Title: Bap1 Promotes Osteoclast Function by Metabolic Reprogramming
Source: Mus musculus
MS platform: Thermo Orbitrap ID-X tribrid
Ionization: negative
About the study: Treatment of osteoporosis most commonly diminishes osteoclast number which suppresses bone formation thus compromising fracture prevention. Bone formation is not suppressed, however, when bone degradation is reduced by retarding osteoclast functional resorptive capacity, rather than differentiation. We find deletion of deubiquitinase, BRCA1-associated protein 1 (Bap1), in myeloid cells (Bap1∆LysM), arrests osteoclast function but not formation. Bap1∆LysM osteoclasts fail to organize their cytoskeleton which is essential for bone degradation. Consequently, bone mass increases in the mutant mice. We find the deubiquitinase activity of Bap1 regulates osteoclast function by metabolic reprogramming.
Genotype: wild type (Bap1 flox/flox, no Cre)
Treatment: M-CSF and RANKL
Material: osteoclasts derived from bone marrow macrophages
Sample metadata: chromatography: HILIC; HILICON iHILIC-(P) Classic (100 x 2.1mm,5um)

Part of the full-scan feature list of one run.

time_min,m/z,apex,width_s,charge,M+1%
14.75,93.035,3.4e3,173,-,-
14.78,114.020,6.8e3,183,-,-
14.81,127.015,9.5e3,70,-,-
14.81,548.868,1.8e3,16,-,-
14.84,75.009,3.0e4,14,-,-
14.84,74.025,2.4e4,10,-,-
14.84,116.035,1.2e4,12,-,-
14.84,116.072,1.1e4,29,-,-
14.84,113.036,1.0e4,74,-,-
14.84,86.025,7.2e3,16,-,-
14.84,312.913,2.4e3,119,-,-
14.88,87.009,2.4e4,99,-,-
14.88,96.977,4.2e3,31,-,-
14.88,156.950,1.7e3,41,-,-
14.91,94.993,3.3e4,121,-,-
14.91,135.045,1.3e4,35,-,-
14.91,148.040,1.3e4,21,-,-
14.91,151.061,4.9e3,29,-,-
14.94,89.024,4.6e4,10,-,-
14.94,130.087,2.0e4,12,-,-
14.97,121.041,1.6e4,41,-,-
15.01,88.041,2.2e4,21,-,-
15.01,115.051,1.4e4,45,-,-
15.01,91.030,1.2e4,14,1,5
15.01,126.905,1.1e4,45,-,-
15.01,97.041,1.0e4,12,-,-
15.01,80.965,9.1e3,6,-,-
15.04,116.928,1.4e4,49,-,-
15.10,111.020,9.3e3,53,-,-
15.10,93.019,4.4e3,19,-,-
15.14,141.020,2.5e3,66,-,-
15.17,82.041,1.3e4,15,-,-
15.20,89.024,4.6e4,17,-,-
15.20,112.052,1.9e4,23,1,5
15.20,99.009,2.0e3,15,-,-
15.23,93.019,4.2e3,10,-,-
15.26,91.030,1.2e4,17,-,-
15.30,100.040,8.7e3,47,-,-
15.30,111.020,8.5e3,8,-,-
15.30,130.051,7.4e3,33,-,-
15.30,96.977,5.0e3,17,-,-
15.30,94.982,1.8e3,64,-,-
15.33,116.035,1.3e4,31,-,-
15.33,113.036,1.1e4,14,-,-
15.33,97.041,9.9e3,23,-,-
15.36,99.009,1.8e3,17,-,-
15.39,100.040,8.6e3,12,-,-
15.43,123.902,8.6e3,60,-,-
15.46,126.905,1.1e4,15,-,-
15.46,111.020,9.0e3,8,-,-
15.46,88.004,8.0e3,29,-,-
15.49,89.024,4.6e4,31,-,-
15.49,96.970,1.3e4,21,-,-
15.49,100.040,7.1e3,14,-,-
15.49,173.497,4.4e3,50,-,-
15.49,151.061,4.3e3,43,-,-
15.52,196.939,3.1e4,27,-,-
15.52,144.975,1.5e4,12,-,-
15.52,116.928,1.5e4,37,-,-
15.52,109.041,9.6e3,25,-,-
15.52,97.041,9.3e3,8,-,-
15.52,86.025,7.0e3,25,-,-
15.62,148.040,1.6e4,29,-,-
15.65,75.009,2.9e4,12,-,-
15.65,82.030,7.3e3,45,-,-
15.68,112.052,1.6e4,14,-,-
15.68,135.045,1.4e4,29,-,-
15.68,116.035,1.2e4,8,-,-
15.68,126.905,9.5e3,15,-,-
15.68,88.004,7.0e3,12,-,-
15.75,112.052,1.8e4,25,-,-
15.75,96.970,1.4e4,6,-,-
15.78,82.030,7.3e3,15,-,-
15.78,93.019,4.4e3,31,-,-
15.81,112.052,1.6e4,10,-,-
15.81,135.045,1.2e4,8,-,-
15.81,123.902,1.2e4,10,-,-
15.81,88.004,7.9e3,15,-,-
15.84,113.036,9.4e3,29,-,-
15.84,151.061,4.5e3,12,-,-
15.84,96.977,4.4e3,10,-,-
15.88,116.928,1.4e4,6,-,-
